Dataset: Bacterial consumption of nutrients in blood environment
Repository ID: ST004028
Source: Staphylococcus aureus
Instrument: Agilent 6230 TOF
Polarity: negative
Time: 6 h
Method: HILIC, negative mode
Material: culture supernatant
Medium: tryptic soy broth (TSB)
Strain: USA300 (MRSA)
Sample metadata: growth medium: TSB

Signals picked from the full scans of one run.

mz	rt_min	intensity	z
285.706	0.84	5.9e3	-
357.077	0.86	3.2e4	-
999.920	0.86	3.0e4	-
329.012	0.86	1.8e4	-
525.131	0.86	1.8e4	1
344.011	0.86	1.5e4	-
1099.836	0.86	8.6e3	1
443.900	0.86	5.9e3	-
287.984	0.88	3.2e4	-
1001.919	0.88	2.9e4	1
279.017	0.88	2.5e4	1
194.995	0.88	2.4e4	-
398.033	0.88	2.2e4	1
219.004	0.88	1.3e4	-
382.037	0.88	1.2e4	-
539.113	0.88	9.1e3	1
333.021	0.88	8.7e3	-
314.997	0.88	8.3e3	-
430.055	0.88	7.8e3	-
440.045	0.88	7.8e3	1
393.987	0.88	7.7e3	-
191.000	0.88	7.5e3	-
359.070	0.88	6.9e3	-
198.976	0.88	6.8e3	-
445.894	0.88	6.3e3	-
345.014	0.88	6.0e3	-
164.985	0.88	5.8e3	-
204.973	0.89	8.1e3	-
268.990	0.89	6.0e3	-
303.885	0.91	4.3e4	-
301.887	0.91	4.0e4	-
401.784	0.91	1.4e4	-
399.787	0.91	8.3e3	-
403.782	0.91	8.0e3	-
259.730	0.93	1.5e4	-
261.728	0.93	7.1e3	-
310.906	0.93	6.7e3	-
255.735	0.93	6.3e3	-
272.933	0.94	2.0e4	-
257.732	0.94	1.6e4	-
308.910	0.94	1.2e4	-
1000.924	0.96	6.3e3	-
266.739	0.96	5.9e3	-
213.784	0.98	2.3e4	-
215.780	0.98	1.7e4	-
671.266	0.98	6.3e3	-
217.779	0.98	6.3e3	-
423.325	0.99	3.7e4	1
264.946	0.99	1.3e4	-
369.006	0.99	1.3e4	-
207.810	1.01	3.8e4	-
98.966	1.01	8.2e3	-
400.041	1.01	7.2e3	-
181.013	1.03	3.0e4	-
96.968	1.03	2.7e4	-
189.038	1.03	2.4e4	-
94.924	1.03	1.8e4	-
175.838	1.03	1.7e4	-
230.968	1.03	1.3e4	-
71.014	1.03	1.1e4	-
195.025	1.03	1.1e4	-
171.004	1.03	8.5e3	-
251.147	1.03	8.4e3	-
495.303	1.03	7.4e3	-
119.984	1.03	7.4e3	-
112.009	1.03	5.8e3	-
395.005	1.03	5.7e3	-
150.886	1.03	5.5e3	-
278.115	1.04	4.3e4	-
169.833	1.04	4.2e4	-
210.075	1.04	3.7e4	-
320.197	1.04	3.7e4	-
354.182	1.04	3.6e4	-
167.835	1.04	3.0e4	-
92.927	1.04	2.8e4	-
171.831	1.04	2.4e4	-
173.839	1.04	2.3e4	-
140.931	1.04	1.2e4	-
191.002	1.04	9.3e3	-
170.847	1.04	7.7e3	-
189.074	1.06	5.0e4	-
410.219	1.06	4.1e4	-
294.165	1.06	2.9e4	-
193.085	1.06	2.5e4	-
242.137	1.06	2.4e4	-
1037.998	1.06	6.7e3	-
349.152	1.08	4.9e4	-
137.023	1.08	3.8e4	-
383.138	1.08	2.7e4	-
405.164	1.08	2.6e4	-
93.034	1.08	2.5e4	-
141.923	1.08	8.7e3	-
607.130	1.09	4.6e4	-
369.121	1.09	2.6e4	-
305.090	1.09	2.2e4	-
288.106	1.11	4.6e4	-
151.038	1.11	4.3e4	-
188.034	1.11	4.2e4	-
186.075	1.11	3.4e4	-
637.142	1.11	3.3e4	-
